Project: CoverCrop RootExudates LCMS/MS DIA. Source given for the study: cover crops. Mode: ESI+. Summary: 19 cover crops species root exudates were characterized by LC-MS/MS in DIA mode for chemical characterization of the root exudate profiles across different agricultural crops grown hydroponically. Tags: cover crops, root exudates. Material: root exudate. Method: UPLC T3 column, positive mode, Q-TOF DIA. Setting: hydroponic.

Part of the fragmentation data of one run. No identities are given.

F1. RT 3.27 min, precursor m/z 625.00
above 30% of base peak: m/z 112.112, 275.147, 393.247
10-30%: m/z 114.092, 169.076, 266.184, 276.196, 353.143, 366.236, 380.215, 392.215, 394.248, 465.275, 470.370
below 10%: m/z 91.054, 100.112, 107.050, 115.054, 128.069, 141.067, 166.086, 210.150, 227.176, 241.154, 276.150, 363.163, 405.246, 471.371

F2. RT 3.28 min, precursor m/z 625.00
above 30% of base peak: m/z 275.147, 393.247
10-30%: m/z 112.112, 114.092, 276.196, 366.236, 380.216, 394.249, 470.370
below 10%: m/z 91.055, 100.113, 107.050, 115.054, 128.068, 166.086, 169.076, 210.149, 227.176, 266.185, 276.150, 348.164, 353.143, 363.163, 369.138, 392.215, 405.248, 465.274, 471.370

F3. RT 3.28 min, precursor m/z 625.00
above 30% of base peak: m/z 393.249
10-30%: m/z 112.112, 114.092, 275.148, 394.251
below 10%: m/z 55.054, 70.066, 77.039, 83.086, 91.054, 100.112, 107.050, 128.069, 166.087, 169.077, 210.150, 227.177, 266.185, 276.196, 348.164, 353.144, 363.164, 366.237, 369.137, 380.216, 392.217, 393.449, 470.372

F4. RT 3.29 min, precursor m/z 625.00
above 30% of base peak: m/z 393.247
10-30%: m/z 112.112, 394.249
below 10%: m/z 91.055, 100.112, 114.092, 128.068, 166.086, 169.076, 210.149, 227.176, 266.184, 275.147, 276.196, 337.212, 348.163, 349.181, 353.142, 354.238, 363.163, 366.236, 369.137, 380.216, 392.215, 393.448, 395.251, 409.219, 470.370

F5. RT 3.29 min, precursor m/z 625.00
above 30% of base peak: m/z 393.248
10-30%: m/z 112.112, 394.250
below 10%: m/z 91.055, 100.112, 114.092, 128.068, 166.086, 210.149, 227.176, 259.116, 275.147, 276.196, 337.214, 348.164, 349.181, 353.143, 354.240, 363.163, 366.237, 369.137, 393.448, 395.253, 405.247, 409.220, 457.339, 465.271, 470.370

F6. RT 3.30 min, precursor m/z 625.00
above 30% of base peak: m/z 393.247
10-30%: m/z 112.112, 114.092, 276.197, 363.163, 394.249
below 10%: m/z 91.055, 100.112, 128.068, 166.086, 210.150, 213.092, 227.176, 259.116, 348.164, 349.182, 353.143, 354.240, 366.236, 367.185, 369.137, 392.215, 393.448, 405.248, 409.217, 457.338, 465.271, 470.370

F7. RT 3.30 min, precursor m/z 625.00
above 30% of base peak: m/z 112.112, 393.247
10-30%: m/z 114.091, 276.196, 349.183, 353.143, 363.163, 369.137, 394.247, 470.370
below 10%: m/z 91.054, 100.112, 128.067, 166.085, 210.150, 213.092, 241.155, 259.116, 305.158, 348.164, 366.236, 367.185, 377.177, 392.215, 405.246, 457.339, 465.269, 471.366

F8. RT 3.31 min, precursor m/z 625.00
above 30% of base peak: m/z 112.112, 114.092, 276.196, 349.183, 363.163, 369.137, 393.247, 394.242, 470.370
10-30%: m/z 91.054, 100.112, 128.069, 152.063, 166.086, 210.150, 213.091, 241.155, 245.136, 259.116, 353.143, 366.236, 367.184, 377.178, 380.215, 392.215, 405.248, 465.269, 471.367

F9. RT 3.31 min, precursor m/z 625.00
above 30% of base peak: m/z 112.112, 114.092, 276.196, 349.183, 353.143, 363.163, 366.236, 369.137, 393.245, 394.237, 470.370, 471.369
10-30%: m/z 91.054, 100.112, 128.068, 152.064, 166.085, 213.092, 245.137, 258.184, 259.116, 305.156, 350.188, 367.185, 380.216, 392.215, 405.247, 465.270

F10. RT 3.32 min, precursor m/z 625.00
above 30% of base peak: m/z 112.112, 114.092, 276.196, 349.183, 363.163, 366.236, 369.137, 470.370, 471.371
10-30%: m/z 91.055, 100.112, 128.068, 152.063, 165.069, 210.150, 213.091, 245.136, 259.116, 350.188, 353.143, 357.019, 367.184, 380.215, 392.215, 393.243, 394.234, 405.247, 465.270

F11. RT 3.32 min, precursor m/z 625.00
above 30% of base peak: m/z 112.112, 114.092, 276.196, 349.184, 363.163, 369.137, 470.370
10-30%: m/z 91.054, 128.067, 152.063, 204.982, 213.091, 245.137, 258.185, 259.115, 282.132, 350.188, 353.142, 357.019, 366.237, 367.184, 380.215, 392.216, 393.244, 394.232, 405.247, 465.270, 471.370

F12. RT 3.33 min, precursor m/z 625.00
above 30% of base peak: m/z 112.112, 114.092, 276.197, 349.184, 353.143, 363.163, 470.370
10-30%: m/z 152.063, 165.070, 176.107, 213.092, 245.137, 258.185, 259.116, 277.200, 350.187, 366.237, 367.184, 369.137, 392.216, 394.231, 405.247, 465.269, 471.370, 549.338
below 10%: m/z 204.981, 357.019, 385.973

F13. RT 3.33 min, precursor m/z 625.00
above 30% of base peak: m/z 112.112, 114.092, 276.196, 349.183, 353.142, 363.163, 470.370
10-30%: m/z 176.107, 213.091, 245.136, 258.185, 259.116, 277.199, 350.188, 367.184, 369.137, 392.215, 394.232, 405.247, 465.269, 471.370
below 10%: m/z 91.055, 147.081, 152.063, 165.070, 204.982, 385.972, 450.269

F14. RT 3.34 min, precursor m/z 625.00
above 30% of base peak: m/z 276.196, 349.183
10-30%: m/z 112.112, 114.092, 213.091, 245.136, 258.185, 277.199, 350.187, 353.142, 363.163, 367.183, 369.137, 392.215, 394.232, 465.269, 470.370
below 10%: m/z 91.054, 107.050, 128.066, 147.081, 152.063, 165.070, 176.107, 259.115, 405.246, 471.367, 506.330

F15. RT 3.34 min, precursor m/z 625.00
above 30% of base peak: m/z 276.196, 349.184
10-30%: m/z 112.112, 114.092, 213.091, 245.137, 350.187, 353.142, 363.163, 369.137, 465.269
below 10%: m/z 83.060, 91.055, 107.050, 128.066, 147.080, 152.063, 165.070, 176.107, 258.185, 259.116, 277.199, 367.183, 392.215, 394.232, 470.370, 471.364, 506.330

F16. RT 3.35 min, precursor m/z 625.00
above 30% of base peak: m/z 349.183
10-30%: m/z 112.112, 114.092, 245.136, 276.196, 350.188, 363.163
below 10%: m/z 83.060, 91.054, 128.067, 152.063, 165.070, 176.107, 213.091, 246.140, 258.185, 259.116, 277.199, 349.373, 353.142, 365.159, 367.183, 369.137, 392.215, 394.232, 465.269, 470.369, 506.331

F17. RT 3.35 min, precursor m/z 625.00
above 30% of base peak: m/z 349.183
10-30%: m/z 112.112, 114.091, 245.136, 350.187
below 10%: m/z 83.060, 91.055, 107.050, 128.066, 152.062, 165.070, 166.082, 213.091, 246.140, 259.116, 276.196, 349.373, 351.187, 363.163, 365.158, 367.182, 369.137, 394.231, 465.268, 470.369, 471.360, 479.284, 506.331

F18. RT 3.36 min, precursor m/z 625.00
above 30% of base peak: m/z 245.136, 349.183
10-30%: m/z 112.112, 114.092, 350.187
below 10%: m/z 83.060, 91.054, 128.066, 152.063, 165.070, 166.081, 167.084, 170.074, 213.091, 227.176, 246.140, 259.115, 276.197, 349.373, 351.189, 363.163, 365.157, 369.137, 394.232, 465.268, 470.369, 471.363, 506.330

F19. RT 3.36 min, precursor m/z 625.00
above 30% of base peak: m/z 245.137, 349.183
10-30%: m/z 112.112, 114.092, 350.187
below 10%: m/z 83.060, 91.054, 115.054, 128.066, 133.086, 152.062, 165.070, 166.081, 167.084, 170.074, 213.091, 246.140, 259.116, 349.373, 363.163, 365.158, 369.137, 394.232, 465.269, 470.369, 471.364, 479.285, 506.331

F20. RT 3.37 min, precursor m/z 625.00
above 30% of base peak: m/z 245.136, 349.183
10-30%: m/z 112.112, 114.091, 350.187
below 10%: m/z 83.060, 91.054, 115.054, 128.065, 152.063, 165.070, 166.081, 167.084, 170.073, 213.092, 227.175, 246.140, 259.116, 349.373, 351.190, 363.163, 365.158, 369.137, 394.232, 465.269, 470.370, 471.364, 506.330

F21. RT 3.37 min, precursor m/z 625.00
above 30% of base peak: m/z 245.136, 349.183
10-30%: m/z 112.112, 114.091, 213.092, 350.187
below 10%: m/z 83.060, 91.054, 115.054, 128.065, 133.086, 152.062, 165.070, 166.081, 167.084, 170.073, 227.177, 246.140, 259.116, 349.373, 363.163, 365.157, 369.137, 394.231, 465.270, 470.370, 471.363, 506.331

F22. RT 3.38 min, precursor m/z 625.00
above 30% of base peak: m/z 245.136, 349.183
10-30%: m/z 112.112, 114.092, 213.091, 350.187
below 10%: m/z 83.061, 91.055, 100.112, 115.054, 128.065, 133.085, 152.062, 165.070, 166.080, 167.085, 170.073, 246.140, 259.116, 349.373, 351.188, 363.163, 365.158, 369.137, 394.231, 470.370, 471.361, 506.331

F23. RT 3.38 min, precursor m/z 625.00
above 30% of base peak: m/z 245.137, 349.183
10-30%: m/z 112.112, 114.092, 213.091, 350.187
below 10%: m/z 83.061, 91.054, 115.055, 128.066, 152.063, 165.070, 166.081, 167.084, 170.073, 227.176, 246.141, 259.116, 349.373, 351.188, 363.163, 365.157, 369.137, 394.231, 407.262, 470.369, 471.358, 506.331

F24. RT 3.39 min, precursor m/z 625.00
above 30% of base peak: m/z 245.136, 349.183
10-30%: m/z 112.112, 114.092, 213.091, 350.187, 369.136
below 10%: m/z 83.060, 91.054, 115.054, 128.064, 133.086, 152.062, 165.070, 166.081, 167.084, 170.073, 246.139, 259.116, 266.184, 305.158, 349.372, 351.188, 363.163, 365.158, 394.232, 471.356, 506.331

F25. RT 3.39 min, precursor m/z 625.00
above 30% of base peak: m/z 245.136, 349.183
10-30%: m/z 112.112, 114.092, 350.187, 363.162, 369.137
below 10%: m/z 83.060, 91.054, 128.065, 133.086, 152.062, 165.069, 166.081, 167.085, 170.073, 213.091, 246.140, 259.115, 266.184, 282.130, 305.158, 349.372, 365.158, 380.215, 394.231, 471.355, 506.331

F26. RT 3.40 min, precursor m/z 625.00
above 30% of base peak: m/z 349.183
10-30%: m/z 112.112, 114.091, 213.091, 245.136, 350.187, 363.163
below 10%: m/z 83.060, 91.054, 128.065, 133.086, 152.063, 165.070, 166.080, 167.085, 170.072, 246.140, 259.115, 266.184, 282.131, 305.157, 349.372, 365.157, 369.137, 380.215, 394.231, 471.354, 506.331

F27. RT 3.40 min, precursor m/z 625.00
above 30% of base peak: m/z 349.184
10-30%: m/z 114.092, 213.091, 245.136, 350.188, 363.163
below 10%: m/z 83.060, 91.055, 112.112, 115.054, 128.064, 133.086, 141.070, 152.062, 157.064, 165.070, 166.080, 167.085, 170.073, 195.081, 246.140, 266.184, 305.157, 365.158, 369.137, 380.216, 394.231, 506.331

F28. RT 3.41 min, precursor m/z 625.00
above 30% of base peak: m/z 349.183
10-30%: m/z 152.062, 213.091, 245.136, 350.186
below 10%: m/z 89.060, 91.054, 112.112, 114.091, 115.054, 128.064, 133.086, 141.070, 142.077, 153.067, 157.065, 165.070, 166.079, 167.085, 169.065, 170.073, 185.096, 195.081, 305.157, 363.163, 365.157, 394.231, 506.331

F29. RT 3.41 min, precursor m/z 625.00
above 30% of base peak: m/z 349.184
10-30%: m/z 213.091, 245.136, 350.187
below 10%: m/z 91.054, 112.112, 114.092, 115.054, 128.063, 133.086, 141.070, 142.078, 152.062, 157.065, 165.070, 166.079, 167.085, 170.072, 195.080, 363.163, 365.157, 394.231, 506.331

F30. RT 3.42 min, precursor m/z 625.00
above 30% of base peak: m/z 349.183
10-30%: m/z 245.136, 350.186
below 10%: m/z 91.054, 112.112, 114.092, 115.054, 128.064, 141.070, 142.078, 152.062, 157.064, 165.070, 166.079, 167.085, 170.073, 195.081, 213.091, 363.163, 365.157, 394.232, 506.331
